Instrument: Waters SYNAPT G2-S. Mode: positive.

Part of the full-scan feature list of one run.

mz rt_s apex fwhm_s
645.324 1220 2.4e2 2
633.322 1220 4.4e2 5
133.928 1220 3.7e2 4
420.370 1220 3.2e2 7
480.423 1220 2.6e2 7
579.320 1220 4.3e2 5
296.210 1220 3.0e2 3
337.101 1220 2.9e2 1
544.443 1220 3.0e2 4
133.063 1220 3.0e2 3
194.116 1220 2.6e2 8
613.337 1221 2.5e2 5
527.388 1222 2.2e2 4
171.147 1223 3.4e2 4
513.371 1223 3.3e2 3
612.353 1223 2.9e2 3
481.208 1223 2.4e2 4
658.501 1223 2.1e2 3
482.199 1224 3.7e2 1
236.164 1224 2.4e2 2
360.359 1224 2.2e2 2
353.300 1224 2.2e2 2
549.410 1224 2.2e2 2
514.366 1225 2.2e2 3
482.193 1225 3.8e2 1
270.100 1225 3.5e2 1
124.087 1226 4.5e2 1
135.925 1226 3.3e2 2
598.327 1226 2.4e2 5
325.209 1226 2.2e2 2
133.929 1227 3.6e2 1
488.185 1227 3.9e2 2
614.476 1227 2.9e2 4
499.355 1227 2.1e2 3
482.197 1227 4.4e2 2
575.097 1227 3.8e2 1
645.324 1227 2.7e2 2
621.320 1227 2.4e2 1
355.285 1227 2.8e2 2
360.358 1227 2.8e2 4
